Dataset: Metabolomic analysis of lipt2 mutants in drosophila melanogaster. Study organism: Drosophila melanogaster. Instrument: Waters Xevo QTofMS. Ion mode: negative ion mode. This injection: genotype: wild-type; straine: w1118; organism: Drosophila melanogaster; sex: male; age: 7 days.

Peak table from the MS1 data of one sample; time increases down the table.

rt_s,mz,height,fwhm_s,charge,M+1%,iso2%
443,101.931,1.2e1,8,-,-,-
443,147.071,7.1e0,6,-,-,-
443,103.038,6.0e0,8,-,-,-
443,350.977,5.1e0,6,-,-,-
444,181.070,2.4e1,18,-,-,-
444,166.998,1.2e1,7,-,-,-
444,129.059,6.4e0,3,-,-,-
444,73.036,4.1e0,6,-,-,-
444,91.005,4.1e0,4,-,-,-
444,99.041,8.3e0,7,-,-,-
444,120.931,8.1e0,10,-,-,-
446,399.044,3.8e1,6,-,-,-
446,128.956,2.3e1,4,-,-,-
446,234.975,9.1e0,4,-,-,-
446,92.936,6.1e0,6,-,-,-
446,299.005,3.0e0,11,-,-,-
447,318.029,2.0e1,4,-,-,-
447,171.062,1.9e1,6,-,-,-
449,110.900,1.9e1,7,-,-,-
449,120.931,8.1e0,10,-,-,-
449,121.034,2.0e0,6,-,-,-
449,89.027,1.5e1,8,-,-,-
449,73.027,4.1e0,4,-,-,-
450,231.013,9.4e0,4,-,-,-
450,161.089,5.6e0,6,-,-,-
450,179.057,3.0e0,6,-,-,-
451,71.014,3.9e1,4,-,-,-
451,150.980,2.4e1,4,-,-,-
451,136.890,2.1e1,3,-,-,-
451,190.929,1.2e1,4,-,-,-
451,117.020,1.4e1,25,-,-,-
451,135.892,9.4e0,6,-,-,-
451,159.064,8.1e0,13,-,-,-
451,158.938,5.3e0,6,-,-,-
451,137.890,5.1e0,6,-,-,-
451,157.871,3.0e0,7,-,-,-
452,153.869,1.3e1,10,-,-,-
452,89.022,1.2e1,6,-,-,-
452,114.053,3.0e0,5,-,-,-
453,136.892,1.8e1,7,-,-,-
453,133.017,1.6e1,6,-,-,-
453,212.983,1.4e1,6,-,-,-
453,172.971,8.1e0,5,-,-,-
453,94.929,7.1e0,7,-,-,-
453,250.936,4.1e0,8,-,-,-
453,72.945,4.0e1,64,-,-,-
453,108.902,1.7e1,3,-,-,-
453,60.020,8.1e0,14,-,-,-
453,156.100,5.1e0,6,-,-,-
454,158.988,3.3e1,9,-,-,-
454,74.940,9.1e0,17,-,-,-
454,328.892,3.0e0,3,-,-,-
455,87.045,2.9e1,18,-,-,-
455,119.033,2.6e1,12,-,-,-
455,128.955,2.6e1,14,-,-,-
455,116.930,2.5e1,17,-,-,-
455,92.930,8.1e0,8,-,-,-
456,102.960,1.0e1,3,-,-,-
456,170.899,4.8e0,7,-,-,-
457,199.804,1.5e1,6,-,-,-
457,83.055,4.1e0,6,-,-,-
458,195.811,2.4e1,13,-,-,-
458,160.937,2.3e1,7,-,-,-
458,117.930,4.1e0,10,-,-,-
458,88.984,4.1e0,11,-,-,-
458,127.041,1.7e1,10,-,-,-
458,102.957,1.1e1,9,-,-,-
458,202.091,1.0e1,6,-,-,-
458,219.044,7.4e0,4,-,-,-
458,112.896,7.1e0,6,-,-,-
458,159.996,2.0e0,6,-,-,-
459,144.972,1.0e1,5,-,-,-
459,114.058,3.0e0,4,-,-,-
460,161.926,8.1e0,6,-,-,-
460,338.924,4.1e0,7,-,-,-
460,132.944,2.8e1,6,-,-,-
460,171.065,1.1e1,11,-,-,-
460,117.016,9.9e0,6,-,-,-
461,92.930,8.1e0,11,-,-,-
461,171.001,3.0e0,7,-,-,-
462,200.096,1.8e1,6,-,-,-
462,352.942,4.1e0,4,-,-,-
463,202.983,1.8e1,8,-,-,-
463,145.011,6.1e0,6,-,-,-
464,172.836,5.1e0,6,-,-,-
464,201.029,3.8e0,5,-,-,-
465,118.971,9.7e0,10,-,-,-
465,112.986,2.4e1,16,-,-,-
465,118.932,2.3e1,12,-,-,-
465,158.939,9.1e0,6,-,-,-
465,125.043,7.1e0,6,-,-,-
465,129.055,6.1e0,6,-,-,-
466,128.959,3.3e1,13,-,-,-
466,61.021,4.7e0,8,-,-,-
467,119.034,2.0e1,5,-,-,-
467,101.934,1.2e1,8,-,-,-
467,60.021,6.1e0,8,-,-,-
467,142.921,4.8e0,4,-,-,-
467,153.867,6.7e0,7,-,-,-
468,99.044,6.0e0,6,-,-,-
469,199.808,2.4e1,11,-,-,-
469,181.069,2.2e1,10,-,-,-
469,131.034,3.7e1,6,-,-,-
469,170.889,1.4e1,4,-,-,-
469,180.923,6.1e0,5,-,-,-
470,136.892,2.9e1,6,-,-,-
470,98.954,1.6e1,6,-,-,-
470,103.045,3.0e0,6,-,-,-
470,80.978,2.0e0,6,-,-,-
471,133.017,2.1e1,8,-,-,-
471,144.973,1.3e1,8,-,-,-
471,135.893,1.0e1,5,-,-,-
471,110.033,6.1e0,6,-,-,-
472,172.892,7.2e0,6,-,-,-
472,117.929,4.1e0,3,-,-,-
472,88.046,4.1e0,6,-,-,-
472,116.932,2.2e1,11,-,-,-
472,118.934,1.7e1,11,-,-,-
472,115.001,1.0e1,8,-,-,-
472,747.999,1.0e1,5,-,-,-
472,94.928,6.1e0,8,-,-,-
472,147.070,5.1e0,6,-,-,-
472,91.003,4.1e0,8,-,-,-
473,343.523,2.4e1,3,-,-,-
473,74.941,9.1e0,7,-,-,-
473,194.048,9.1e0,3,-,-,-
473,112.041,7.1e0,8,-,-,-
473,71.017,3.0e0,6,-,-,-
474,197.810,3.5e1,21,-,-,-
474,763.972,2.0e1,3,-,-,-
474,219.053,8.1e0,6,-,-,-
474,158.938,8.1e0,5,-,-,-
474,60.017,6.7e0,6,-,-,-
474,128.008,5.1e0,6,-,-,-
475,120.923,6.1e0,3,-,-,-
476,155.001,4.1e0,6,-,-,-
476,114.898,3.0e0,4,-,-,-
476,376.959,3.0e0,7,-,-,-
476,290.149,3.0e0,5,-,-,-
476,119.035,2.5e1,13,-,-,-
476,134.944,2.2e1,4,-,-,-
476,200.101,1.8e1,6,-,-,-
476,368.095,3.0e0,5,-,-,-
477,89.025,1.8e1,38,-,-,-
477,191.021,1.3e1,6,-,-,-
477,118.971,1.1e1,6,-,-,-
478,181.074,2.3e1,6,-,-,-
478,135.897,7.1e0,3,-,-,-
478,68.052,4.1e0,6,-,-,-
479,108.904,2.9e1,18,-,-,-
479,282.128,7.5e0,7,-,-,-
479,767.046,4.1e0,3,-,-,-
479,153.871,9.3e0,12,-,-,-
479,219.041,8.4e0,5,-,-,-
479,120.032,5.1e0,5,-,-,-
480,112.898,6.1e0,9,-,-,-
480,173.085,5.9e0,4,-,-,-
480,83.049,3.0e0,7,-,-,-
481,118.928,2.0e1,10,-,-,-
481,160.935,1.6e1,6,-,-,-
481,114.016,5.1e0,9,-,-,-
481,227.033,3.6e1,4,-,-,-
481,142.024,2.4e1,23,-,-,-
481,200.098,1.4e1,6,-,-,-
481,194.095,4.1e0,7,-,-,-
482,280.135,2.3e1,11,-,-,-
482,131.949,1.0e1,7,-,-,-
483,127.043,1.2e1,8,-,-,-
483,159.999,4.1e0,8,-,-,-
484,131.944,9.1e0,7,-,-,-
484,162.940,7.1e0,3,-,-,-
484,101.025,6.1e0,10,-,-,-
484,144.972,1.0e1,8,-,-,-
484,316.882,2.0e0,4,-,-,-
485,197.811,3.9e1,4,-,-,-
485,230.874,5.1e0,4,-,-,-
485,205.842,3.0e0,4,-,-,-
486,116.975,2.5e1,34,-,-,-
486,102.959,1.1e1,6,-,-,-
486,91.003,4.1e0,6,-,-,-
486,352.003,3.0e0,2,-,-,-
486,195.809,2.0e1,13,-,-,-
486,60.019,8.1e0,11,-,-,-
486,224.986,5.1e0,7,-,-,-
487,157.992,2.2e1,11,-,-,-
487,199.806,1.7e1,13,-,-,-
487,315.098,1.7e1,4,-,-,-
487,120.934,8.1e0,11,-,-,-
487,155.866,8.1e0,3,-,-,-
487,143.023,7.2e0,11,-,-,-
487,74.938,5.1e0,4,-,-,-
487,350.045,5.1e0,4,-,-,-
487,128.003,4.1e0,8,-,-,-
488,128.956,2.7e1,9,-,-,-
488,132.946,3.5e1,33,-,-,-
489,190.051,3.6e1,6,-,-,-
489,191.090,1.6e1,7,-,-,-
489,99.044,7.1e0,3,-,-,-
489,303.950,4.1e0,3,-,-,-
490,112.988,2.3e1,22,-,-,-
490,157.497,3.0e0,3,-,-,-
491,118.933,2.2e1,9,-,-,-
491,112.894,6.6e0,6,-,-,-
491,197.812,2.8e1,10,-,-,-
491,104.957,4.1e0,12,-,-,-
492,85.029,1.8e1,11,-,-,-
492,134.944,1.7e1,17,-,-,-
492,92.927,7.1e0,19,-,-,-
493,134.941,1.2e1,6,-,-,-
493,102.955,1.2e1,5,-,-,-
493,676.924,1.3e1,6,-,-,-
493,71.012,3.0e0,5,-,-,-
495,159.061,1.0e1,5,-,-,-
495,254.969,9.1e0,9,-,-,-
496,108.904,2.1e1,7,-,-,-
496,142.020,1.6e1,18,-,-,-
496,185.045,4.1e0,8,-,-,-
497,116.929,1.5e1,8,-,-,-
497,101.938,7.0e0,10,-,-,-
497,228.949,6.5e0,4,-,-,-
497,153.872,6.1e0,13,-,-,-
497,99.048,5.1e0,9,-,-,-
498,175.024,9.4e0,6,-,-,-
498,92.932,8.5e0,6,-,-,-
498,112.041,4.8e0,13,-,-,-
499,108.902,2.8e1,17,-,-,-
499,202.988,1.5e1,6,-,-,-
500,280.134,2.4e1,18,-,-,-
500,89.024,2.0e1,8,-,-,-
500,131.949,1.1e1,7,-,-,-
500,87.013,1.3e1,6,-,-,-
500,133.015,1.2e1,15,-,-,-
500,130.024,9.1e0,5,-,-,-
500,200.852,7.1e0,6,-,-,-
500,61.019,4.1e0,3,-,-,-
501,157.995,2.3e1,11,-,-,-
501,197.808,1.7e1,6,-,-,-
501,191.089,1.1e1,8,-,-,-
502,145.048,1.0e1,4,-,-,-
502,254.961,5.1e0,6,-,-,-
502,188.974,3.0e0,4,-,-,-
502,118.932,1.9e1,32,-,-,-
502,125.053,1.1e1,4,-,-,-
502,120.929,8.0e0,15,-,-,-
502,186.083,5.1e0,6,-,-,-
502,159.941,3.0e0,7,-,-,-
503,119.036,2.4e1,20,-,-,-
503,116.926,1.6e1,5,-,-,-
503,115.004,8.8e0,7,-,-,-
503,238.998,8.1e0,6,-,-,-
503,60.015,4.4e0,5,-,-,-
503,124.051,3.0e0,4,-,-,-
504,184.830,2.0e0,8,-,-,-
504,96.963,1.8e1,7,-,-,-
504,114.057,6.1e0,6,-,-,-
506,160.938,1.6e1,7,-,-,-
506,161.078,1.3e1,10,-,-,-
506,136.892,1.1e1,16,-,-,-
506,127.043,8.9e0,5,-,-,-
506,74.940,6.2e0,7,-,-,-
507,147.066,6.1e0,8,-,-,-
507,128.959,2.5e1,18,-,-,-
507,125.061,1.5e1,8,-,-,-
507,98.943,7.1e0,6,-,-,-
507,174.949,5.1e0,6,-,-,-
507,192.966,5.1e0,6,-,-,-
509,112.987,2.3e1,27,-,-,-
509,199.811,1.2e1,4,-,-,-
509,87.046,1.2e1,10,-,-,-
509,282.136,6.6e0,4,-,-,-
509,61.022,4.1e0,4,-,-,-
510,200.101,1.6e1,10,-,-,-
511,181.070,3.2e1,35,-,-,-
511,119.033,2.2e1,15,-,-,-
512,102.957,1.4e1,6,-,-,-
512,144.917,5.3e0,5,-,-,-
512,126.059,5.1e0,4,-,-,-
512,410.915,2.0e0,5,-,-,-
513,197.807,1.4e1,6,-,-,-
513,125.057,1.4e1,8,-,-,-
513,96.959,1.0e1,5,-,-,-
513,87.008,6.8e0,14,-,-,-
513,112.902,5.1e0,4,-,-,-
514,202.986,1.6e1,6,-,-,-
514,92.930,8.1e0,10,-,-,-
514,136.893,8.1e0,6,-,-,-
514,171.063,6.6e0,9,-,-,-
514,134.898,2.7e1,7,-,-,-
514,160.939,1.1e1,5,-,-,-
514,200.860,5.5e0,7,-,-,-
514,96.921,2.0e0,8,-,-,-
515,157.990,2.3e1,9,-,-,-
515,159.934,7.9e0,6,-,-,-
516,257.818,4.1e0,5,-,-,-
516,108.905,2.1e1,5,-,-,-
516,131.943,1.6e1,5,-,-,-
516,114.058,5.1e0,10,-,-,-
516,102.060,2.0e0,5,-,-,-
517,217.046,2.0e1,9,-,-,-
517,280.131,1.4e1,5,-,-,-
518,110.901,1.9e1,21,-,-,-
518,136.893,8.1e0,6,-,-,-
519,87.043,1.1e1,3,-,-,-
519,85.029,8.1e0,6,-,-,-
519,128.960,2.7e1,13,-,-,-
519,352.950,1.0e1,10,-,-,-
519,143.981,9.1e0,6,-,-,-
519,91.003,5.1e0,7,-,-,-
520,742.066,3.8e1,6,-,-,-
520,96.926,2.0e0,5,-,-,-
521,157.863,3.0e0,7,-,-,-
521,144.975,1.4e1,22,-,-,-
522,108.905,2.5e1,8,-,-,-
522,94.924,6.0e0,3,-,-,-
522,153.876,5.1e0,6,-,-,-
523,248.022,2.3e1,10,-,-,-
523,87.046,1.2e1,15,-,-,-
523,117.929,3.0e0,6,-,-,-
523,112.983,2.2e1,5,-,-,-
523,195.811,1.4e1,6,-,-,-
523,111.018,4.1e0,7,-,-,-
524,173.008,1.9e1,7,-,-,-
524,120.928,1.1e1,8,-,-,-
524,144.926,5.0e0,6,-,-,-
525,134.945,2.0e1,16,-,-,-
525,120.923,1.1e1,9,-,-,-
525,228.156,5.1e0,6,-,-,-
526,119.036,3.1e1,36,-,-,-
526,116.971,1.8e1,8,-,-,-
526,101.933,8.1e0,17,-,-,-
527,89.025,2.8e1,34,-,-,-
528,116.926,1.8e1,7,-,-,-
528,160.936,2.0e1,11,-,-,-
528,136.895,1.1e1,5,-,-,-
528,131.944,9.1e0,6,-,-,-
528,135.895,6.1e0,4,-,-,-
529,115.040,3.7e1,20,-,-,-
529,284.995,7.1e0,6,-,-,-
529,104.953,5.1e0,7,-,-,-
530,201.021,3.0e0,4,-,-,-
530,103.005,2.0e0,4,-,-,-
530,217.049,2.0e1,7,-,-,-
530,219.048,1.5e1,4,-,-,-
530,129.018,1.2e1,5,-,-,-
530,187.019,6.1e0,6,-,-,-
530,336.969,6.1e0,6,-,-,-
531,169.053,2.7e1,5,-,-,-
531,238.998,1.1e1,9,-,-,-
531,136.891,9.1e0,8,-,-,-
531,117.022,8.1e0,12,-,-,-
531,61.019,3.0e0,8,-,-,-
531,109.042,2.0e0,4,-,-,-
532,96.963,9.1e0,10,-,-,-
532,94.926,8.1e0,5,-,-,-
533,143.030,1.5e1,19,-,-,-
533,60.019,7.1e0,9,-,-,-
533,110.903,1.9e1,15,-,-,-
533,314.987,4.1e0,8,-,-,-
534,142.021,1.9e1,23,-,-,-
534,116.932,1.7e1,13,-,-,-
534,159.940,6.1e0,4,-,-,-
534,171.945,2.0e0,6,-,-,-
535,132.948,3.5e1,29,-,-,-
535,161.932,5.1e0,4,-,-,-
535,197.809,1.7e1,6,-,-,-
535,112.895,7.1e0,8,-,-,-
535,201.030,6.1e0,6,-,-,-
535,214.953,4.1e0,4,-,-,-
535,112.041,3.0e0,6,-,-,-
536,102.956,1.3e1,11,-,-,-
536,131.032,3.0e0,6,-,-,-
536,160.848,2.0e0,5,-,-,-
537,219.043,1.0e1,6,-,-,-
537,120.932,8.5e0,13,-,-,-
537,199.804,5.1e0,8,-,-,-
537,217.048,2.2e1,20,-,-,-
538,197.813,1.4e1,5,-,-,-
538,133.015,8.1e0,4,-,-,-
539,74.941,1.1e1,11,-,-,-
539,159.993,5.1e0,7,-,-,-
539,242.786,2.0e0,7,-,-,-
540,153.871,5.1e0,8,-,-,-
540,108.903,2.0e1,18,-,-,-
540,200.098,1.5e1,12,-,-,-
540,162.840,2.0e0,6,-,-,-
541,238.992,8.1e0,10,-,-,-
541,170.841,3.0e0,3,-,-,-
542,135.896,3.0e0,6,-,-,-
542,197.031,3.0e0,7,-,-,-
542,142.018,1.8e1,19,-,-,-
542,85.034,4.1e0,8,-,-,-
543,181.073,3.6e1,5,-,-,-
543,92.930,1.1e1,12,-,-,-
543,98.940,7.1e0,4,-,-,-
543,104.958,7.0e0,6,-,-,-
544,129.020,9.1e0,7,-,-,-
544,103.037,7.1e0,7,-,-,-
544,234.978,7.1e0,9,-,-,-
544,314.878,3.0e0,4,-,-,-
544,131.948,1.0e1,13,-,-,-
